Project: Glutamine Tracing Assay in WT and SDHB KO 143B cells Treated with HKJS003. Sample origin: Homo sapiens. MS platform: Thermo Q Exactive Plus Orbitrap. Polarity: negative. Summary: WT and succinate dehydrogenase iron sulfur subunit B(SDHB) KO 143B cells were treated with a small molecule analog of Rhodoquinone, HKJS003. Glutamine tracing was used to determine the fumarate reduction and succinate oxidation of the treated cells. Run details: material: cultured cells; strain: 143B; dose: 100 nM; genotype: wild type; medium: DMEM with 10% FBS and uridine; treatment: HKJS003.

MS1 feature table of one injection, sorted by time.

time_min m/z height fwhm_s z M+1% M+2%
8.18 246.100 1.1e5 7 - - -
8.18 234.100 1.0e5 4 - - -
8.18 267.100 1.0e5 11 - - -
8.18 238.128 9.2e4 46 - - -
8.18 253.084 8.8e4 11 - - -
8.18 270.111 8.6e4 4 - - -
8.18 264.100 8.6e4 7 - - -
8.18 249.089 8.4e4 7 - - -
8.18 271.228 8.3e4 27 - - -
8.18 239.069 7.5e4 4 - - -
8.18 226.109 7.2e4 8 - - -
8.18 254.105 7.2e4 6 - - -
8.18 256.085 6.8e4 8 - - -
8.18 364.092 1.3e5 14 - - -
8.18 382.104 1.1e5 8 - - -
8.18 555.155 9.5e4 11 - - -
8.18 506.125 6.3e4 7 - - -
8.20 116.024 5.0e5 10 - - -
8.20 86.023 4.9e5 13 - - -
8.20 117.020 4.7e5 10 - - -
8.20 184.062 4.5e5 10 - - -
8.20 152.062 4.3e5 8 - - -
8.20 465.137 4.3e5 9 1 10 -
8.20 201.078 3.6e5 13 - - -
8.20 210.078 3.6e5 13 - - -
8.20 108.038 3.5e5 8 - - -
8.20 152.088 3.2e5 11 - - -
8.20 166.061 3.2e5 10 - - -
8.20 135.055 3.2e5 14 - - -
8.20 161.082 3.0e5 14 - - -
8.20 135.030 3.0e5 8 - - -
8.20 160.062 2.8e5 7 - - -
8.20 97.039 2.8e5 13 - - -
8.20 219.064 2.8e5 11 - - -
8.20 191.057 2.7e5 10 - - -
8.20 123.019 2.7e5 10 - - -
8.20 120.019 2.7e5 13 - - -
8.20 502.176 2.5e5 8 1 14 -
8.20 205.073 2.5e5 8 - - -
8.20 464.179 2.5e5 18 1 13 -
